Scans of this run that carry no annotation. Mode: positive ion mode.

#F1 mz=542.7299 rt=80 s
masses = { 357.177, 171.077, 285.122, 187.107, 159.075, 454.162, 155.083, 371.157, 188.097, 358.177, 297.165, 240.097, 115.086, 141.067, 115.043, 86.058, 257.125, 244.125, 197.119, 297.118, 425.199, 325.180, 499.111, 533.139, 527.190, 314.153, 364.163, 393.093, 525.229, 189.090, 414.235, 209.101, 226.116, 455.192, 152.059, 269.087 };
heights = { 100, 67, 63, 60, 30, 28, 26, 26, 25, 23, 21, 21, 20, 20, 18, 17, 17, 17, 17, 16, 16, 16, 15, 15, 15, 15, 15, 15, 15, 14, 14, 14, 14, 14, 14, 14 };

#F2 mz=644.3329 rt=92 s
masses = { 644.340, 486.212, 457.209, 155.084, 488.201, 300.118, 226.121, 374.012, 86.059, 244.128, 351.127, 84.080, 112.085, 458.208, 456.929, 311.171, 440.199, 284.118, 318.148, 299.130, 231.073, 283.137, 237.106, 177.081, 174.112, 442.189, 641.295, 274.138, 285.100, 440.678, 459.217, 329.221, 225.088, 484.000, 510.199, 496.209 };
heights = { 100, 37, 35, 30, 29, 27, 24, 23, 23, 21, 21, 20, 20, 20, 19, 19, 19, 18, 18, 18, 17, 17, 17, 15, 15, 15, 15, 14, 14, 14, 14, 14, 14, 14, 14, 13 };

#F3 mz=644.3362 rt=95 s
masses = { 644.334, 457.208, 344.166, 171.079, 244.127, 187.069, 391.157, 130.111, 317.147, 339.166, 458.208, 227.113, 159.077, 396.226, 152.055, 378.174, 415.193, 387.709, 224.111, 230.113, 254.131, 274.135, 242.112, 302.171, 324.053, 474.228, 324.120, 414.193, 327.165, 506.235, 518.238, 97.030, 226.115, 300.120, 425.097, 519.184 };
heights = { 100, 39, 18, 15, 13, 13, 12, 12, 12, 11, 11, 11, 10, 10, 10, 10, 10, 9, 9, 9, 9, 9, 8, 8, 8, 8, 8, 8, 8, 8, 8, 8, 7, 7, 7, 7 };

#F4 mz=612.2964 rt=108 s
masses = { 454.228, 357.178, 187.106, 256.131, 311.175, 455.237, 358.175, 325.163, 585.240, 230.114, 456.249, 268.128, 276.168, 423.154, 171.074, 523.379, 530.193, 586.278, 248.072, 594.163, 606.255, 426.237, 198.086, 244.134, 396.203, 439.709, 300.154, 374.238, 191.067, 380.123, 145.052, 146.021, 403.078, 609.307, 197.089, 442.012 };
heights = { 100, 98, 35, 31, 24, 24, 20, 19, 19, 18, 18, 17, 17, 17, 16, 16, 15, 15, 15, 15, 15, 14, 14, 14, 14, 14, 13, 13, 13, 13, 13, 13, 13, 13, 13, 13 };

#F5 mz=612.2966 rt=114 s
masses = { 454.232, 455.233, 187.106, 238.119, 357.181, 511.246, 426.199, 612.300, 371.148, 523.070, 244.132, 268.132, 325.158, 216.139, 155.083, 97.032, 256.136, 331.161, 211.107, 607.233, 594.291, 351.166, 488.207, 523.249, 596.807, 456.255, 87.059, 229.118, 339.164, 344.113, 358.176, 554.555, 210.089, 240.129, 226.114, 229.091 };
heights = { 100, 37, 35, 26, 18, 17, 15, 15, 13, 12, 10, 10, 10, 9, 9, 8, 8, 7, 7, 7, 6, 6, 6, 6, 6, 6, 6, 6, 6, 6, 6, 6, 6, 6, 5, 5 };

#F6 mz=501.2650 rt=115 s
masses = { 244.131, 198.088, 187.108, 147.075, 188.104, 233.130, 216.098, 136.075, 171.076, 199.091, 130.052, 227.101, 153.066, 297.157, 269.159, 245.134, 143.079, 279.147, 315.168, 130.104, 261.123, 155.081, 301.155, 159.074, 170.093, 128.069, 129.102, 236.104, 271.136, 129.068, 173.090, 101.071, 145.099, 86.099, 212.101, 189.117 };
heights = { 100, 66, 48, 35, 28, 26, 26, 18, 15, 14, 10, 10, 9, 7, 7, 7, 6, 6, 5, 5, 5, 5, 5, 5, 4, 4, 4, 4, 4, 4, 4, 4, 4, 3, 3, 3 };

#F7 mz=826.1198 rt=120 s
masses = { 622.030, 188.071, 623.032, 205.098, 189.073, 540.009, 624.034, 146.060 };
heights = { 100, 32, 16, 14, 2, 2, 2, 2 };

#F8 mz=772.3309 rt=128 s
masses = { 357.124, 246.090, 229.065, 428.158, 358.125, 201.071, 429.163, 203.101, 556.224, 661.266, 303.684, 494.133, 217.122, 370.672, 622.017, 84.081, 445.188, 310.147, 444.190, 314.163, 571.107, 638.174, 647.067, 532.497, 610.221, 230.072, 540.258, 617.674, 626.097, 342.164, 697.306, 329.108, 315.146, 600.231, 209.097, 417.175 };
heights = { 100, 36, 36, 33, 29, 26, 20, 16, 14, 13, 12, 11, 11, 11, 10, 10, 10, 9, 9, 9, 9, 9, 9, 9, 9, 8, 8, 8, 8, 8, 8, 8, 8, 8, 8, 8 };

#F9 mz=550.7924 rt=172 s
masses = { 230.114, 337.223, 365.218, 136.076, 235.144, 183.151, 217.133, 213.087, 155.082, 231.117, 338.228, 263.140, 252.135, 245.129, 439.194, 399.202, 133.061, 116.071, 120.081, 236.147, 240.172, 360.190, 261.126, 366.221, 246.132, 86.095, 512.290, 400.205, 169.135, 229.153, 211.143, 218.139, 468.266, 264.140, 224.138, 233.126 };
heights = { 100, 33, 23, 18, 17, 14, 13, 12, 11, 11, 10, 10, 9, 8, 7, 7, 7, 6, 5, 4, 4, 4, 3, 3, 3, 2, 2, 2, 2, 2, 2, 2, 2, 2, 2, 2 };

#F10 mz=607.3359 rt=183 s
masses = { 230.113, 337.223, 213.159, 302.153, 185.167, 86.096, 365.220, 183.150, 245.130, 594.323, 213.089, 217.135, 473.262, 231.118, 136.076, 595.329, 376.213, 408.194, 366.218, 129.102, 338.225, 269.162, 84.043, 230.149, 215.140, 233.122, 349.233, 463.762, 252.134, 224.141, 330.166, 380.195, 116.073, 173.090, 129.068, 332.117 };
heights = { 100, 14, 11, 10, 9, 9, 8, 8, 8, 8, 8, 7, 7, 6, 6, 6, 5, 4, 4, 4, 4, 4, 4, 4, 4, 3, 3, 3, 3, 3, 3, 3, 3, 3, 3, 3 };

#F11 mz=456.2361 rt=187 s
masses = { 136.076, 235.144, 405.208, 325.170, 229.156, 439.196, 219.151, 236.154, 137.079, 217.135, 183.145, 383.222, 286.177, 247.142, 274.268, 229.125, 120.079, 292.126, 318.182, 169.100, 247.110, 312.187, 296.156, 305.173, 211.114, 440.997, 152.078, 362.152, 384.239, 230.152, 246.122, 267.139, 406.238, 163.088, 295.072, 91.054 };
heights = { 100, 23, 10, 9, 9, 8, 8, 7, 7, 5, 5, 4, 4, 4, 3, 3, 3, 3, 3, 2, 2, 2, 2, 2, 2, 2, 2, 2, 2, 2, 2, 2, 2, 2, 2, 2 };

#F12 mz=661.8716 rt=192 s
masses = { 245.112, 583.324, 463.209, 86.098, 397.249, 496.309, 464.216, 246.109, 355.165, 230.115, 457.200, 136.075, 345.712, 148.058, 458.199, 129.101, 460.699, 199.106, 215.139, 299.172, 84.081, 342.189, 387.164, 457.162, 584.328, 441.250, 297.182, 470.198, 481.215, 192.115, 455.260, 556.314, 224.123, 244.128, 217.135, 552.303 };
heights = { 100, 21, 19, 16, 15, 13, 11, 11, 9, 8, 8, 8, 8, 7, 6, 6, 6, 6, 6, 6, 6, 5, 5, 5, 5, 5, 5, 5, 5, 4, 4, 4, 4, 4, 4, 4 };

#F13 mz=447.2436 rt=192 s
masses = { 246.108, 247.111, 377.146, 243.088, 229.159, 136.074, 224.127, 127.086, 217.129, 120.081, 275.092, 383.225, 378.157, 86.097, 245.120, 248.113, 140.073, 155.079, 272.161, 235.140, 314.133, 110.073, 263.138, 166.088, 319.150, 159.085, 128.102, 356.164, 288.102, 429.174, 114.090, 279.110, 83.027, 350.166, 201.111, 254.117 };
heights = { 100, 15, 13, 10, 9, 7, 6, 6, 6, 6, 5, 4, 4, 3, 3, 3, 3, 3, 3, 2, 2, 2, 2, 2, 2, 2, 2, 2, 2, 2, 2, 2, 2, 2, 2, 2 };

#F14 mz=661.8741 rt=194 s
masses = { 245.113, 463.209, 397.247, 583.326, 197.131, 246.113, 298.181, 148.062, 455.267, 496.319, 584.323, 296.198, 101.069, 86.095, 120.082, 475.793, 369.245, 555.322, 469.264, 136.076, 229.137, 395.267, 84.045, 464.219, 472.290, 344.185, 373.156, 227.103, 383.229, 412.188, 469.212, 385.202, 116.068, 249.165, 209.092, 461.175 };
heights = { 100, 30, 21, 18, 15, 15, 15, 14, 14, 13, 13, 13, 12, 11, 10, 9, 8, 8, 8, 8, 7, 7, 6, 6, 6, 6, 6, 6, 6, 5, 5, 5, 5, 5, 5, 5 };

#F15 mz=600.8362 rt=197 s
masses = { 189.089, 86.098, 86.062, 384.264, 101.071, 318.142, 271.176, 460.261, 143.120, 559.276, 244.143, 120.080, 273.164, 213.086, 285.141, 136.067, 195.110, 470.234, 252.130, 289.166, 403.237, 183.146, 284.132, 536.304, 475.210, 89.062, 416.684, 242.148, 289.128, 257.159, 131.119, 362.213, 367.228, 507.286, 562.267, 148.078 };
heights = { 100, 34, 29, 29, 28, 24, 23, 23, 21, 19, 16, 15, 14, 14, 14, 13, 13, 12, 11, 11, 11, 11, 11, 11, 11, 10, 10, 10, 10, 10, 10, 10, 10, 10, 10, 9 };

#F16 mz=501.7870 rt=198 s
masses = { 229.155, 383.227, 185.166, 245.128, 155.079, 136.075, 217.135, 120.081, 261.127, 286.173, 213.164, 86.094, 233.132, 358.212, 184.151, 287.214, 399.202, 183.147, 218.138, 400.044, 430.185, 408.196, 499.088, 384.236, 430.993, 406.225, 429.172, 377.219, 384.269, 400.179, 318.153, 360.194, 251.155, 273.124, 189.924, 298.289 };
heights = { 100, 82, 70, 48, 46, 42, 42, 36, 31, 31, 30, 25, 20, 14, 14, 13, 12, 12, 11, 10, 10, 10, 10, 9, 9, 9, 8, 8, 8, 8, 8, 8, 8, 8, 8, 8 };

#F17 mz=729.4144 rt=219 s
masses = { 344.181, 583.327, 200.140, 227.106, 326.171, 86.097, 455.267, 242.148, 341.187, 118.089, 456.270, 229.134, 247.135, 228.132, 368.206, 584.327, 452.241, 168.064, 258.113, 120.081, 155.118, 682.395, 342.185, 360.191, 620.332, 199.106, 496.267, 314.189, 418.748, 184.107, 245.117, 638.340, 296.197, 555.334, 639.374, 515.210 };
heights = { 100, 68, 53, 33, 32, 29, 25, 22, 18, 17, 16, 15, 15, 15, 15, 14, 13, 13, 13, 13, 12, 12, 12, 12, 12, 12, 12, 11, 11, 11, 11, 11, 11, 11, 10, 10 };

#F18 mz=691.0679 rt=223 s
masses = { 583.324, 344.181, 120.080, 86.095, 584.328, 227.103, 342.185, 524.329, 455.258, 129.102, 424.736, 195.116, 659.330, 425.244, 199.100, 615.080, 301.705, 341.197, 496.284, 600.339, 229.128, 371.128, 404.843, 110.069, 217.078, 432.240, 599.818, 682.370, 171.080, 288.926, 367.718, 512.276, 543.286, 556.322, 573.355, 620.350 };
heights = { 100, 55, 31, 29, 27, 26, 26, 25, 23, 22, 20, 19, 19, 17, 17, 17, 16, 16, 15, 15, 15, 15, 14, 14, 14, 13, 13, 13, 13, 13, 13, 13, 13, 13, 13, 13 };

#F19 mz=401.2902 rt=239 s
masses = { 401.284, 115.960, 190.922, 254.739, 367.224, 179.084, 134.902, 307.955, 195.110, 224.086, 244.863, 360.128, 81.097, 183.953, 251.113, 342.102, 336.896, 216.900, 109.064, 99.992, 157.079, 211.043, 246.883, 293.000, 284.171, 147.072, 225.129, 396.106, 201.947 };
heights = { 100, 19, 11, 10, 9, 9, 8, 8, 7, 7, 7, 7, 7, 7, 7, 7, 7, 7, 6, 6, 6, 6, 5, 5, 5, 5, 4, 4, 4 };

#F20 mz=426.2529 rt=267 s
masses = { 353.248, 335.237, 371.259, 354.252, 245.154, 317.228, 409.204, 336.243, 271.168, 389.271, 408.245, 318.235, 193.122, 372.265, 399.240, 259.170, 373.263, 253.160, 95.085, 307.242, 211.150, 417.251, 261.149, 197.130, 227.140, 408.745, 293.187, 399.743, 410.218, 426.254, 225.161, 209.129, 281.189, 185.132, 285.188, 267.175 };
heights = { 100, 39, 36, 19, 13, 11, 9, 9, 7, 7, 7, 6, 6, 6, 5, 5, 5, 5, 5, 5, 4, 4, 4, 4, 4, 3, 3, 3, 3, 3, 3, 3, 3, 3, 3, 3 };

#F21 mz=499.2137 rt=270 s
masses = { 451.248, 452.246, 235.126, 435.201, 419.161, 411.985, 482.251, 465.888, 132.924, 464.335, 283.205, 454.246, 336.125, 111.001, 280.052, 418.208, 450.161, 135.008, 311.084, 417.066, 268.111, 271.102, 272.855, 423.163, 430.243, 343.067, 455.289, 228.914, 325.051, 496.280, 146.044, 461.196, 404.762, 443.186, 314.906, 441.178 };
heights = { 100, 73, 13, 13, 12, 12, 12, 11, 10, 10, 10, 10, 9, 9, 9, 9, 9, 8, 8, 8, 8, 8, 8, 8, 8, 7, 7, 7, 7, 7, 7, 7, 6, 6, 6, 6 };

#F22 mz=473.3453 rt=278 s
masses = { 473.344, 435.695, 422.030, 378.079, 321.995, 110.071, 128.951, 284.162, 362.853, 205.082, 90.974, 246.944, 300.913, 397.233, 164.917, 97.995, 190.961, 429.072, 120.983, 86.095, 260.853, 359.856, 192.920, 302.887, 158.962, 365.014, 102.054, 196.946, 430.252, 393.909, 231.129, 135.001, 340.913, 259.905, 469.768 };
heights = { 100, 9, 9, 7, 7, 7, 7, 7, 6, 6, 6, 6, 6, 6, 5, 5, 5, 5, 5, 5, 5, 5, 5, 5, 5, 5, 4, 4, 4, 4, 3, 3, 3, 3, 3 };

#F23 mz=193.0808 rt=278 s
masses = { 135.043, 107.048, 154.947, 150.105, 137.145, 180.911, 156.981, 145.075 };
heights = { 100, 80, 13, 10, 8, 7, 7, 6 };

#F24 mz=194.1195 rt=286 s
masses = { 135.044, 107.050, 154.073, 194.120, 107.083, 149.039, 160.924, 112.113, 98.057, 148.058, 149.081, 119.984, 131.950, 158.925, 181.908, 95.060, 167.013, 127.972 };
heights = { 100, 46, 22, 10, 7, 6, 6, 6, 5, 5, 5, 5, 5, 5, 4, 4, 4, 4 };

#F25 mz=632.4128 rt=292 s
masses = { 355.264, 356.267, 465.253, 373.274, 431.276, 447.242, 374.276, 337.252, 448.247, 357.270, 483.265, 245.153, 466.258, 410.760, 432.277, 428.774, 484.269, 401.253, 428.270, 430.232, 419.263, 437.269, 433.289, 419.765, 437.784, 227.183, 199.146, 449.287, 247.166, 606.414, 273.183, 338.257, 435.243, 319.242 };
heights = { 100, 31, 20, 19, 17, 12, 6, 6, 6, 5, 5, 4, 4, 3, 3, 2, 2, 2, 2, 2, 2, 2, 2, 2, 2, 1, 1, 1, 1, 1, 1, 1, 1, 1 };

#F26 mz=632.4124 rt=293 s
masses = { 355.264, 356.267, 465.253, 373.273, 447.242, 431.279, 466.253, 483.265, 374.278, 337.252, 448.247, 432.282, 245.153, 410.259, 428.272, 419.765, 401.758, 419.265, 449.294, 357.270, 161.135, 484.272, 319.245, 375.286, 429.231, 147.117, 437.276, 449.252, 227.180, 145.103, 227.144, 338.254, 159.118, 401.257, 199.144, 467.259 };
heights = { 100, 29, 25, 23, 19, 14, 9, 6, 6, 6, 5, 5, 4, 3, 3, 2, 2, 2, 2, 2, 2, 2, 2, 2, 2, 2, 2, 1, 1, 1, 1, 1, 1, 1, 1, 1 };

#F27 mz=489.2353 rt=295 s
masses = { 431.277, 80.947, 453.263, 447.241, 432.284, 465.253, 429.231, 355.264, 448.247, 483.262, 82.942, 449.283, 393.208, 433.244, 454.274, 456.746, 489.233, 197.134, 411.214, 157.101, 123.079, 173.104, 434.240, 471.266, 140.067, 435.263, 211.145, 348.673, 296.209, 105.068, 295.189, 389.696, 409.187, 253.069, 213.169, 221.155 };
heights = { 100, 71, 68, 64, 61, 52, 35, 34, 29, 27, 25, 25, 25, 23, 22, 21, 19, 18, 17, 16, 14, 14, 13, 12, 12, 11, 10, 10, 10, 9, 9, 9, 9, 9, 8, 8 };

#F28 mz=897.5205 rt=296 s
masses = { 489.234, 490.237, 491.234, 453.263, 431.283, 454.262, 492.238, 80.948, 200.143, 355.272, 369.195, 825.997, 856.539, 492.184, 511.220, 130.135, 218.100, 516.251, 268.124, 347.026, 837.972, 861.181, 82.945, 211.149, 642.895, 888.965, 226.946, 253.136, 493.181, 495.290, 558.301, 701.842, 625.181, 799.387, 255.154, 489.389 };
heights = { 100, 33, 31, 19, 14, 9, 8, 6, 5, 4, 4, 4, 3, 3, 3, 3, 3, 3, 3, 3, 3, 3, 3, 3, 3, 2, 2, 2, 2, 2, 2, 2, 2, 2, 2, 2 };

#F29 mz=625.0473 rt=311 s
masses = { 622.029, 540.005, 623.030, 477.990, 393.972, 475.993, 558.018, 455.985, 331.951, 413.976, 351.960, 269.940, 541.007, 287.947, 289.940, 329.954, 125.989, 479.000, 456.991, 395.977, 247.935 };
heights = { 100, 17, 16, 7, 5, 4, 4, 3, 3, 2, 2, 2, 2, 1, 1, 1, 1, 1, 1, 1, 1 };

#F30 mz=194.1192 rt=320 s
masses = { 135.044, 107.050, 108.054, 139.012, 79.055, 110.072, 141.021, 107.134, 94.068, 136.044, 99.002 };
heights = { 100, 86, 18, 11, 8, 8, 7, 6, 5, 5, 4 };

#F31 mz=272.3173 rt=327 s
masses = { 270.316, 186.222, 184.208, 187.223, 102.129, 179.846, 161.008, 141.022, 100.111 };
heights = { 100, 24, 3, 3, 2, 1, 1, 1, 1 };

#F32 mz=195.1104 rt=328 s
masses = { 135.042, 107.048, 84.961, 108.050, 135.087, 180.098, 136.101, 123.080, 122.075, 169.953, 95.069, 129.944, 95.044, 98.062, 182.910, 116.948, 118.938, 136.046, 105.068, 171.119, 130.064 };
heights = { 100, 38, 14, 13, 12, 8, 7, 7, 7, 6, 6, 6, 6, 5, 5, 5, 5, 5, 5, 5, 4 };

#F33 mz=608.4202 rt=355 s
masses = { 357.278, 358.282, 449.256, 431.248, 467.268, 450.260, 468.268, 359.286, 412.777, 608.424, 403.266, 412.275, 339.268, 403.765, 261.182, 215.180, 147.116, 321.254, 413.274, 195.137, 394.260, 161.132, 301.214, 247.168, 600.422, 175.149, 275.213, 193.123, 121.101, 235.173, 432.254, 216.185, 93.069, 451.266, 413.240, 133.102 };
heights = { 100, 34, 21, 18, 18, 8, 7, 7, 6, 6, 4, 4, 4, 4, 4, 3, 3, 3, 3, 2, 2, 2, 2, 2, 2, 2, 2, 2, 2, 2, 2, 2, 2, 2, 2, 1 };

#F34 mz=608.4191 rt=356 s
masses = { 357.279, 449.259, 358.281, 467.268, 431.247, 450.262, 432.251, 321.257, 403.269, 149.133, 275.196, 403.773, 468.264, 339.268, 394.259, 412.270, 215.179, 221.155, 235.176, 161.133, 359.291, 261.181, 421.277, 394.768, 340.275, 175.144, 195.137, 167.106, 590.425, 412.776, 415.280, 263.198, 322.254, 247.170, 95.084, 147.117 };
heights = { 100, 28, 25, 17, 16, 9, 5, 5, 4, 4, 4, 4, 3, 3, 3, 3, 3, 3, 3, 3, 3, 3, 3, 2, 2, 2, 2, 2, 2, 1, 1, 1, 1, 1, 1, 1 };

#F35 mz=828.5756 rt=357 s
masses = { 436.282, 264.269, 437.274, 282.280, 437.195, 418.274, 265.273, 438.269, 173.020, 362.248, 438.193, 419.279, 283.284, 155.012, 415.284, 757.526, 98.984, 433.253, 824.545, 393.244, 142.030, 471.267, 357.278, 436.221, 266.276 };
heights = { 100, 28, 27, 19, 16, 15, 6, 6, 5, 5, 4, 3, 3, 3, 2, 2, 2, 2, 2, 2, 1, 1, 1, 1, 1 };

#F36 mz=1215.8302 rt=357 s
masses = { 823.540, 824.543, 829.556, 437.263, 825.542, 431.258, 830.562, 436.278, 827.535, 438.270, 432.257, 826.543, 433.764, 467.267, 449.264 };
heights = { 100, 48, 23, 14, 12, 8, 6, 4, 3, 2, 2, 2, 2, 1, 1 };

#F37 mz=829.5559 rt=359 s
masses = { 437.265, 436.283, 438.264, 264.268, 437.199, 418.273, 282.280, 415.277, 438.195, 829.552, 455.273, 757.508, 155.007, 825.556, 357.296, 265.278, 439.273, 420.280, 157.062, 749.208, 362.248, 434.290, 450.250, 124.121, 783.150, 429.185, 266.290, 441.297, 441.161, 97.101, 96.087, 298.101, 569.226, 233.070, 419.262, 551.206 };
heights = { 100, 77, 21, 14, 14, 10, 7, 6, 6, 5, 5, 5, 4, 3, 3, 3, 3, 3, 2, 2, 2, 2, 2, 2, 2, 2, 2, 2, 2, 2, 2, 2, 2, 1, 1, 1 };

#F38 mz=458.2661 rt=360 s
masses = { 415.281, 416.283, 433.286, 415.222, 323.161, 416.224, 176.991, 120.969, 346.007, 275.166, 229.160, 413.242, 417.279, 401.242, 434.283, 257.161, 354.154, 432.264, 386.202, 109.102, 437.256, 430.380, 417.230, 433.217, 194.936, 433.659 };
heights = { 100, 33, 28, 13, 13, 10, 8, 4, 3, 3, 3, 3, 3, 3, 3, 3, 3, 3, 3, 2, 2, 2, 2, 2, 2, 2 };

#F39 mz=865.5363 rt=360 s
masses = { 473.240, 475.239, 437.267, 474.246, 476.240, 80.949, 434.299, 439.273, 702.615, 415.281, 823.526, 369.149, 461.252, 617.246, 618.373, 195.013, 194.980, 621.267, 807.568, 249.164, 363.928, 438.260, 372.207, 459.131, 589.282, 677.146, 774.523, 434.045, 607.235, 541.217, 565.204, 648.890, 816.364, 863.418, 467.269, 471.218 };
heights = { 100, 36, 36, 33, 16, 15, 7, 6, 6, 6, 6, 5, 5, 5, 5, 4, 4, 4, 4, 4, 4, 4, 4, 4, 3, 3, 3, 3, 3, 3, 3, 3, 3, 3, 3, 3 };

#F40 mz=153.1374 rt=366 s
masses = { 153.137, 125.110, 151.132, 99.099, 110.059, 110.085, 98.085, 96.082 };
heights = { 100, 14, 14, 11, 11, 9, 9, 9 };

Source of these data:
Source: Fusobacterium ulcerans
Instrument: maXis
Study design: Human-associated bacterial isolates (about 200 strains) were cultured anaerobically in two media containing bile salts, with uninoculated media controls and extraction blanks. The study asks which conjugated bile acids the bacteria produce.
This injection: material: bacterial culture; medium: reinforced clostridial medium with bile salts; extract: methanol; strain: Fusobacterium ulcerans, 12_1B; time: 72 h anaerobic incubation; method: polar C18 reverse phase, positive ESI, maXis Q-ToF
Project: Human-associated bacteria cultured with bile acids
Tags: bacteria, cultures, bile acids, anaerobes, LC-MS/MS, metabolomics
